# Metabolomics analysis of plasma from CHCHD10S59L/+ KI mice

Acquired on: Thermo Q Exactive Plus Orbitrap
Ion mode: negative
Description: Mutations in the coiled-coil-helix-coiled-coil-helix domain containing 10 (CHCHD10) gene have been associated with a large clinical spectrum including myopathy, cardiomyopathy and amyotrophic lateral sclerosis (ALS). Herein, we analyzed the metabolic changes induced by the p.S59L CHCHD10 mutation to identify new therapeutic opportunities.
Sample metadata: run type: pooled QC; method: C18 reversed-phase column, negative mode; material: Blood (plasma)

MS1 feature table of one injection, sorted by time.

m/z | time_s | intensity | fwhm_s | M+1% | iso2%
566.277 | 760 | 3.2e5 | 6 | 36 | -
333.205 | 761 | 4.1e5 | 3 | 25 | -
311.185 | 761 | 2.7e5 | 3 | - | -
341.213 | 761 | 2.5e5 | 3 | 30 | -
387.182 | 761 | 1.6e5 | 3 | 35 | -
642.228 | 761 | 1.6e5 | 10 | - | -
315.254 | 762 | 3.4e5 | 3 | - | -
469.365 | 762 | 2.6e5 | 3 | 33 | -
373.177 | 762 | 2.3e5 | 3 | - | -
117.918 | 762 | 9.5e5 | 3 | - | -
249.964 | 762 | 1.8e5 | 44 | - | -
100.925 | 763 | 3.0e5 | 5 | - | -
305.189 | 763 | 2.6e5 | 3 | - | -
117.918 | 764 | 9.9e5 | 2 | - | -
321.205 | 764 | 3.9e5 | 3 | 22 | -
269.213 | 765 | 9.9e5 | 4 | 17 | -
411.216 | 765 | 5.8e5 | 3 | 28 | -
100.925 | 765 | 3.2e5 | 4 | - | -
479.203 | 765 | 2.0e5 | 3 | 37 | -
337.200 | 765 | 1.8e5 | 3 | - | -
315.057 | 766 | 6.2e5 | 3 | 17 | 64
523.191 | 766 | 5.8e5 | 3 | 33 | -
449.186 | 766 | 3.5e5 | 3 | 25 | -
517.174 | 766 | 3.1e5 | 3 | 21 | -
355.206 | 766 | 1.7e5 | 6 | - | -
659.166 | 766 | 1.6e5 | 3 | - | -
591.179 | 767 | 2.6e5 | 4 | 33 | -
585.161 | 767 | 1.9e5 | 3 | 28 | -
117.918 | 767 | 1.0e6 | 2 | - | -
255.197 | 767 | 4.3e5 | 3 | 15 | -
260.917 | 767 | 2.2e5 | 130 | - | -
114.989 | 767 | 1.8e5 | 3 | - | -
229.181 | 767 | 1.8e5 | 14 | - | -
271.228 | 767 | 1.0e6 | 3 | 19 | -
306.919 | 767 | 2.7e5 | 41 | - | -
373.177 | 767 | 1.9e5 | 4 | 35 | -
305.189 | 768 | 3.6e5 | 3 | 19 | 37
339.216 | 768 | 1.6e5 | 3 | - | -
311.202 | 768 | 1.9e5 | 3 | - | -
459.274 | 768 | 5.2e5 | 3 | 30 | -
512.300 | 769 | 9.2e5 | 6 | - | -
437.291 | 769 | 7.2e5 | 3 | 27 | -
527.261 | 769 | 2.6e5 | 3 | - | -
445.260 | 769 | 2.3e5 | 3 | 37 | -
117.918 | 769 | 9.8e5 | 3 | - | -
372.902 | 769 | 2.9e5 | 44 | - | -
385.260 | 770 | 6.4e5 | 3 | 22 | -
513.303 | 770 | 2.2e5 | 7 | - | -
281.143 | 770 | 4.4e5 | 11 | - | -
243.947 | 770 | 2.0e5 | 44 | - | -
379.922 | 770 | 1.6e5 | 42 | - | -
455.317 | 771 | 5.1e5 | 5 | 36 | -
539.319 | 772 | 1.7e5 | 6 | - | -
365.231 | 773 | 5.0e5 | 4 | 26 | -
283.228 | 773 | 3.1e5 | 18 | - | -
433.219 | 773 | 2.5e5 | 4 | 18 | -
380.109 | 773 | 2.3e5 | 3 | 30 | -
114.933 | 773 | 6.2e5 | 35 | - | -
304.914 | 773 | 5.0e5 | 140 | - | -
185.118 | 773 | 3.8e5 | 16 | - | -
561.271 | 773 | 2.7e5 | 3 | 45 | -
314.234 | 773 | 1.9e5 | 3 | 25 | -
317.952 | 773 | 1.9e5 | 43 | - | -
397.114 | 773 | 1.6e5 | 4 | 25 | -
265.131 | 774 | 2.8e5 | 7 | - | -
431.203 | 774 | 2.5e5 | 5 | - | -
363.216 | 774 | 5.7e5 | 5 | 23 | -
285.244 | 774 | 5.5e5 | 4 | 18 | -
299.096 | 774 | 3.7e5 | 3 | 14 | -
102.956 | 775 | 6.4e5 | 47 | - | -
387.216 | 775 | 2.2e5 | 4 | 28 | -
271.228 | 775 | 7.5e5 | 3 | 19 | -
332.115 | 775 | 2.7e5 | 7 | - | -
429.301 | 775 | 2.4e5 | 3 | 30 | -
475.307 | 775 | 2.2e5 | 3 | 33 | -
114.933 | 776 | 6.5e5 | 3 | - | -
339.216 | 776 | 1.8e5 | 3 | - | -
209.094 | 776 | 1.6e5 | 8 | - | -
113.988 | 776 | 5.5e5 | 192 | - | -
337.200 | 776 | 1.8e5 | 3 | - | -
345.244 | 776 | 3.1e5 | 3 | 25 | -
279.164 | 776 | 2.4e5 | 14 | - | -
378.242 | 776 | 1.8e5 | 8 | - | -
586.316 | 777 | 9.1e5 | 6 | 41 | 9
269.213 | 777 | 8.5e5 | 3 | 19 | -
321.244 | 777 | 6.8e5 | 3 | 23 | -
598.268 | 777 | 4.3e5 | 5 | - | -
556.326 | 777 | 3.6e5 | 6 | 31 | -
117.924 | 777 | 3.8e5 | 28 | - | -
654.304 | 777 | 2.0e5 | 5 | 36 | -
114.989 | 777 | 1.9e5 | 20 | - | -
117.918 | 777 | 1.1e6 | 7 | - | -
531.283 | 778 | 7.3e5 | 6 | - | -
321.148 | 778 | 5.2e5 | 13 | - | -
399.276 | 778 | 4.4e5 | 3 | 29 | -
355.196 | 778 | 3.2e5 | 22 | - | -
568.257 | 778 | 2.2e5 | 6 | - | -
489.176 | 778 | 2.8e5 | 16 | - | -
483.381 | 778 | 2.1e5 | 3 | 37 | -
568.363 | 778 | 1.6e5 | 29 | - | -
114.933 | 779 | 6.3e5 | 2 | - | -
328.904 | 779 | 3.8e5 | 43 | - | -
396.891 | 779 | 3.6e5 | 46 | - | -
440.890 | 779 | 3.4e5 | 46 | - | -
500.270 | 779 | 1.2e6 | 6 | 33 | 6
446.906 | 779 | 1.0e6 | 43 | - | -
452.923 | 779 | 1.0e6 | 42 | - | -
421.188 | 779 | 8.2e5 | 23 | - | -
514.894 | 779 | 7.3e5 | 43 | - | -
582.882 | 779 | 4.9e5 | 41 | - | -
545.277 | 779 | 3.9e5 | 6 | - | -
385.260 | 779 | 2.9e5 | 3 | 25 | -
508.877 | 779 | 2.8e5 | 43 | - | -
238.932 | 779 | 2.6e5 | 43 | - | -
362.941 | 779 | 2.6e5 | 45 | - | -
576.865 | 779 | 2.5e5 | 44 | - | -
562.316 | 779 | 6.7e5 | 7 | 37 | -
644.852 | 779 | 1.6e5 | 22 | - | -
178.948 | 780 | 2.9e5 | 153 | - | -
293.213 | 781 | 2.2e5 | 2 | - | -
422.192 | 781 | 1.9e5 | 14 | - | -
100.925 | 782 | 4.0e5 | 16 | - | -
588.899 | 782 | 3.8e5 | 43 | - | -
100.932 | 783 | 1.9e5 | 8 | - | -
656.886 | 783 | 2.3e5 | 32 | - | -
718.857 | 783 | 1.9e5 | 21 | - | -
317.213 | 783 | 4.5e5 | 3 | 20 | -
343.228 | 783 | 2.7e5 | 3 | - | -
606.304 | 783 | 8.8e5 | 8 | 33 | 9
742.279 | 783 | 1.7e5 | 8 | - | -
294.954 | 784 | 2.7e5 | 59 | - | -
257.212 | 784 | 1.1e6 | 3 | 19 | -
284.224 | 784 | 3.5e5 | 3 | 16 | -
325.200 | 784 | 2.3e5 | 3 | - | -
674.291 | 784 | 4.2e5 | 8 | - | -
100.925 | 784 | 3.7e5 | 2 | - | -
491.266 | 784 | 2.4e5 | 3 | 28 | -
146.960 | 785 | 5.8e5 | 21 | - | -
114.933 | 786 | 7.6e5 | 27 | - | -
335.221 | 786 | 7.3e5 | 3 | 19 | -
403.208 | 786 | 2.1e5 | 3 | 26 | -
268.869 | 786 | 1.6e5 | 14 | - | -
176.960 | 786 | 2.1e5 | 42 | - | -
297.244 | 787 | 9.8e5 | 10 | 21 | -
279.128 | 787 | 1.7e5 | 9 | - | -
421.281 | 787 | 1.7e5 | 2 | - | -
271.228 | 787 | 3.6e5 | 5 | 22 | -
700.307 | 789 | 3.7e5 | 6 | 39 | -
768.295 | 789 | 1.6e5 | 6 | 46 | -
633.323 | 789 | 3.8e5 | 6 | - | -
613.335 | 789 | 2.6e5 | 5 | 27 | -
114.989 | 789 | 2.0e5 | 11 | - | -
656.319 | 790 | 2.1e5 | 6 | - | -
632.319 | 790 | 9.8e5 | 6 | - | -
589.335 | 790 | 4.2e5 | 5 | - | -
421.258 | 790 | 3.2e5 | 3 | 27 | -
337.200 | 790 | 3.0e5 | 3 | - | -
367.247 | 791 | 2.0e5 | 9 | 32 | -
319.228 | 791 | 2.0e5 | 6 | - | -
299.260 | 791 | 1.2e6 | 9 | 21 | -
243.197 | 791 | 3.8e5 | 18 | - | -
341.213 | 791 | 2.3e5 | 2 | - | -
514.285 | 792 | 7.7e5 | 7 | 34 | -
524.279 | 792 | 7.0e5 | 3 | 33 | -
520.911 | 792 | 5.9e5 | 43 | - | -
198.931 | 792 | 4.4e5 | 42 | - | -
334.907 | 792 | 1.6e5 | 10 | - | -
299.919 | 792 | 1.6e5 | 48 | - | -
476.279 | 793 | 6.2e5 | 3 | - | -
193.090 | 793 | 2.4e5 | 10 | - | -
500.279 | 793 | 5.5e5 | 3 | 28 | -
453.302 | 793 | 1.7e5 | 3 | - | -
333.221 | 794 | 5.7e5 | 6 | 26 | -
634.266 | 794 | 2.8e5 | 6 | - | -
526.316 | 794 | 8.6e5 | 7 | 31 | 7
413.291 | 794 | 4.7e5 | 4 | 22 | -
401.208 | 794 | 2.3e5 | 3 | 23 | -
477.282 | 794 | 1.6e5 | 3 | - | -
407.281 | 794 | 6.9e5 | 3 | 28 | -
457.333 | 794 | 3.3e5 | 3 | 37 | -
566.278 | 795 | 7.6e5 | 7 | 27 | -
398.230 | 795 | 6.5e5 | 24 | - | -
249.150 | 795 | 1.7e5 | 4 | - | -
342.172 | 795 | 6.5e5 | 3 | 21 | -
295.228 | 795 | 4.9e5 | 3 | 18 | -
443.350 | 795 | 3.8e5 | 3 | 34 | -
100.925 | 795 | 4.2e5 | 18 | - | -
465.214 | 795 | 3.7e5 | 20 | 27 | -
342.873 | 795 | 2.0e5 | 39 | - | -
118.926 | 796 | 4.5e5 | 30 | - | -
347.260 | 796 | 1.9e5 | 2 | - | -
650.869 | 796 | 2.9e5 | 43 | 15 | -
712.406 | 796 | 2.5e5 | 5 | - | -
100.932 | 796 | 2.3e5 | 18 | - | -
186.113 | 797 | 8.1e5 | 3 | 12 | -
444.973 | 797 | 1.9e5 | 5 | - | -
358.260 | 797 | 1.7e5 | 3 | - | -
351.203 | 798 | 3.7e5 | 3 | 27 | -
325.170 | 798 | 1.7e5 | 10 | - | -
209.085 | 798 | 2.2e5 | 11 | - | -
680.319 | 798 | 1.1e6 | 6 | 31 | 9
496.275 | 799 | 4.8e5 | 7 | - | -
724.307 | 799 | 4.7e5 | 8 | 40 | -
748.307 | 799 | 3.4e5 | 5 | 43 | -
313.112 | 799 | 1.9e5 | 3 | - | -
145.050 | 799 | 6.4e5 | 4 | - | -
101.060 | 799 | 1.7e5 | 9 | - | -
556.300 | 799 | 2.4e5 | 6 | - | -
131.034 | 799 | 1.7e5 | 21 | - | -
519.252 | 799 | 2.3e5 | 2 | - | -
528.309 | 800 | 1.8e5 | 5 | - | -
768.294 | 800 | 8.5e5 | 8 | - | -
636.262 | 800 | 5.3e5 | 7 | - | -
657.323 | 800 | 4.9e5 | 6 | - | -
555.306 | 800 | 2.3e5 | 6 | - | -
792.294 | 800 | 2.2e5 | 6 | - | -
497.277 | 800 | 2.1e5 | 6 | - | -
75.007 | 800 | 2.7e5 | 13 | - | -
704.250 | 800 | 1.7e5 | 6 | - | -
590.337 | 800 | 7.6e5 | 6 | - | -
531.287 | 800 | 4.2e5 | 3 | - | -
578.303 | 800 | 1.8e5 | 6 | - | -
554.303 | 801 | 7.8e5 | 7 | - | -
437.291 | 801 | 5.4e5 | 3 | 28 | -
256.156 | 801 | 3.8e5 | 6 | - | -
415.271 | 801 | 3.3e5 | 3 | 38 | -
830.266 | 801 | 2.4e5 | 8 | - | -
504.310 | 801 | 8.3e5 | 7 | - | -
622.291 | 801 | 2.2e5 | 8 | - | -
637.265 | 801 | 1.9e5 | 9 | - | -
650.278 | 802 | 4.5e5 | 8 | 52 | 13
279.233 | 802 | 1.6e5 | 4 | - | -
535.292 | 802 | 5.4e5 | 3 | 37 | -
836.282 | 802 | 3.5e5 | 9 | - | -
487.292 | 802 | 8.9e5 | 3 | 30 | 5
511.292 | 802 | 5.0e5 | 3 | 35 | -
694.290 | 802 | 4.7e5 | 7 | 32 | 15
762.278 | 802 | 4.1e5 | 7 | 32 | -
224.129 | 802 | 3.6e5 | 7 | - | -
505.313 | 802 | 2.6e5 | 6 | - | -
690.278 | 802 | 1.6e5 | 3 | - | -
297.244 | 803 | 8.4e5 | 4 | 20 | -
480.310 | 803 | 2.2e5 | 6 | - | -
494.259 | 803 | 2.1e5 | 7 | - | -
609.322 | 804 | 6.3e5 | 5 | - | -
387.157 | 804 | 3.5e5 | 3 | 23 | -
769.298 | 804 | 2.8e5 | 8 | - | -
369.244 | 804 | 1.9e5 | 2 | - | -
115.932 | 805 | 2.1e5 | 2 | - | -
463.292 | 805 | 4.0e5 | 3 | - | -
327.255 | 806 | 7.8e5 | 3 | 25 | -
738.422 | 806 | 2.7e5 | 5 | - | -
339.216 | 806 | 6.6e5 | 3 | 18 | -
545.276 | 806 | 4.0e5 | 3 | 38 | -
500.297 | 806 | 2.1e5 | 5 | - | -
407.203 | 806 | 1.9e5 | 3 | 40 | -
349.236 | 806 | 1.9e5 | 3 | 19 | -
452.279 | 807 | 6.0e5 | 4 | 26 | -
246.887 | 807 | 1.8e5 | 11 | - | -
634.266 | 807 | 2.4e5 | 7 | - | -
423.276 | 807 | 2.6e5 | 3 | 27 | -
295.228 | 807 | 2.1e5 | 3 | 32 | -
367.190 | 807 | 2.0e5 | 2 | 26 | -
421.297 | 808 | 5.9e5 | 3 | 29 | -
114.989 | 808 | 1.9e5 | 11 | - | -
566.278 | 808 | 6.6e5 | 7 | 36 | -
552.332 | 808 | 4.9e5 | 8 | 29 | -
114.933 | 809 | 6.7e5 | 4 | - | -
495.381 | 809 | 1.7e5 | 2 | - | -
413.291 | 809 | 1.8e5 | 4 | 41 | -
279.128 | 809 | 1.9e5 | 10 | - | -
306.920 | 809 | 1.9e5 | 8 | - | -
268.869 | 809 | 1.9e5 | 6 | - | -
238.932 | 809 | 1.7e5 | 8 | - | -
100.932 | 810 | 2.0e5 | 6 | - | -
337.239 | 810 | 1.6e5 | 3 | - | -
100.925 | 810 | 4.3e5 | 16 | - | -
415.226 | 810 | 2.4e5 | 43 | - | -
446.907 | 811 | 8.5e5 | 11 | - | -
114.933 | 811 | 7.7e5 | 2 | - | -
485.280 | 811 | 6.6e5 | 20 | 20 | -
118.926 | 811 | 4.7e5 | 17 | - | -
582.882 | 811 | 4.2e5 | 9 | 13 | -
184.915 | 811 | 3.8e5 | 9 | - | -
133.923 | 811 | 2.2e5 | 9 | - | -
508.877 | 811 | 2.1e5 | 7 | - | -
576.864 | 811 | 2.0e5 | 8 | - | -
342.873 | 811 | 2.0e5 | 6 | - | -
317.952 | 811 | 1.8e5 | 12 | - | -
415.271 | 811 | 1.6e5 | 4 | - | -
379.922 | 811 | 1.6e5 | 5 | - | -
421.227 | 811 | 3.0e5 | 26 | - | -
299.260 | 811 | 2.6e5 | 3 | 24 | -
488.324 | 811 | 1.9e5 | 2 | - | -
656.886 | 811 | 1.6e5 | 6 | - | -
588.898 | 811 | 3.5e5 | 7 | - | -
257.212 | 811 | 2.3e5 | 8 | - | -
260.902 | 811 | 1.6e5 | 10 | - | -
297.244 | 811 | 3.6e5 | 3 | - | -
650.869 | 811 | 2.5e5 | 8 | - | -
564.262 | 811 | 2.2e5 | 4 | - | -
287.223 | 811 | 1.6e5 | 3 | - | -
514.285 | 811 | 1.6e5 | 6 | - | -
644.852 | 811 | 1.6e5 | 5 | - | -
497.278 | 812 | 4.4e5 | 9 | - | -
331.249 | 812 | 1.7e5 | 3 | - | -
451.307 | 812 | 2.5e5 | 3 | 25 | -
100.932 | 812 | 2.1e5 | 16 | - | -
529.305 | 813 | 2.1e5 | 12 | - | -
115.907 | 813 | 2.2e5 | 2 | - | -
283.228 | 813 | 2.0e5 | 2 | - | -
656.380 | 813 | 1.6e5 | 5 | - | -
614.347 | 813 | 2.7e5 | 5 | - | -
694.265 | 814 | 2.2e5 | 9 | - | -
323.259 | 814 | 2.1e5 | 3 | - | -
269.188 | 814 | 1.7e5 | 12 | - | -
671.294 | 814 | 2.9e5 | 9 | - | -
608.358 | 815 | 7.0e5 | 8 | 35 | -
481.313 | 815 | 5.8e5 | 8 | 19 | -
379.235 | 815 | 4.9e5 | 6 | - | -
739.282 | 815 | 1.9e5 | 8 | - | -
463.292 | 815 | 7.6e5 | 3 | 26 | -
543.340 | 816 | 8.1e5 | 8 | 17 | -
255.233 | 816 | 3.0e5 | 6 | 20 | -
281.143 | 816 | 1.9e5 | 9 | - | -
313.276 | 816 | 1.6e5 | 4 | - | -
626.277 | 817 | 9.8e5 | 9 | 38 | 10
117.918 | 817 | 9.4e5 | 2 | - | -
102.955 | 817 | 2.2e5 | 2 | - | -
670.290 | 817 | 8.7e5 | 8 | - | -
738.277 | 817 | 6.1e5 | 10 | - | -
256.156 | 817 | 4.8e5 | 8 | 15 | -
224.129 | 817 | 4.6e5 | 10 | - | -
532.299 | 817 | 4.2e5 | 8 | 33 | -
531.307 | 817 | 4.0e5 | 7 | - | -
598.291 | 817 | 3.6e5 | 10 | 28 | 34
806.264 | 817 | 3.2e5 | 10 | - | -
670.396 | 817 | 3.1e5 | 6 | - | -
678.312 | 817 | 2.6e5 | 11 | - | -
595.346 | 817 | 1.9e5 | 9 | - | -
612.262 | 817 | 9.2e5 | 10 | 41 | -
89.023 | 817 | 1.1e6 | 33 | - | -
594.342 | 818 | 6.2e5 | 10 | - | -
173.925 | 818 | 5.7e5 | 36 | - | -
539.418 | 818 | 3.0e5 | 2 | - | -
680.250 | 818 | 2.2e5 | 9 | - | -
658.335 | 818 | 2.8e5 | 7 | 30 | -
342.265 | 818 | 2.1e5 | 3 | - | -
806.502 | 819 | 1.8e5 | 7 | - | -
510.254 | 819 | 1.6e5 | 7 | - | -
478.294 | 819 | 3.0e5 | 3 | - | -
666.278 | 819 | 1.6e5 | 13 | 38 | -
171.946 | 819 | 1.6e5 | 9 | - | -
677.310 | 819 | 9.9e5 | 13 | - | -
812.282 | 819 | 4.7e5 | 15 | - | -
592.354 | 819 | 1.8e5 | 5 | - | -
117.918 | 819 | 1.1e6 | 4 | - | -
813.285 | 820 | 1.9e5 | 5 | - | -
471.381 | 821 | 9.7e5 | 2 | 27 | 7
431.317 | 821 | 1.7e5 | 2 | - | -
557.327 | 821 | 5.2e5 | 3 | 43 | 12
115.932 | 821 | 1.9e5 | 2 | - | -
344.281 | 821 | 3.1e5 | 3 | - | -
297.244 | 821 | 6.6e5 | 4 | 19 | -
443.302 | 821 | 3.0e5 | 7 | 31 | -
227.201 | 822 | 6.6e5 | 3 | 20 | -
295.189 | 822 | 8.1e5 | 2 | 20 | -
363.177 | 822 | 2.6e5 | 3 | 25 | -
224.185 | 822 | 2.1e5 | 12 | - | -
357.160 | 822 | 3.4e5 | 3 | 19 | -
493.135 | 822 | 2.2e5 | 3 | - | -
414.136 | 822 | 2.2e5 | 4 | - | -
425.148 | 822 | 3.0e5 | 3 | 17 | -
431.164 | 822 | 2.7e5 | 2 | - | -
584.357 | 822 | 2.5e5 | 7 | - | -
375.133 | 822 | 1.7e5 | 3 | - | -
499.152 | 822 | 1.7e5 | 2 | - | -
561.122 | 823 | 1.7e5 | 4 | - | -
356.130 | 823 | 4.1e5 | 5 | - | -
445.297 | 823 | 6.7e5 | 3 | 25 | -
313.239 | 824 | 3.0e5 | 3 | 17 | -
399.276 | 824 | 3.0e5 | 3 | 26 | -
512.269 | 824 | 5.2e5 | 8 | 30 | -
379.157 | 825 | 4.4e5 | 19 | - | -
435.312 | 825 | 7.0e5 | 3 | 28 | -
503.300 | 825 | 1.6e5 | 3 | 39 | -
367.247 | 825 | 2.5e5 | 3 | 28 | -
114.933 | 826 | 7.4e5 | 18 | - | -
369.205 | 826 | 4.4e5 | 2 | 20 | -
184.915 | 826 | 2.9e5 | 18 | - | -
285.244 | 827 | 8.4e5 | 4 | 21 | -
341.270 | 827 | 2.8e5 | 3 | 23 | -
489.308 | 827 | 3.5e5 | 4 | - | -
345.205 | 827 | 2.2e5 | 4 | - | -
498.290 | 828 | 5.7e5 | 8 | 34 | -
455.317 | 828 | 2.4e5 | 2 | - | -
419.302 | 828 | 6.6e5 | 2 | 29 | -
377.143 | 828 | 2.3e5 | 4 | 23 | -
557.321 | 828 | 1.7e5 | 7 | - | -
277.218 | 828 | 8.3e5 | 4 | 20 | -
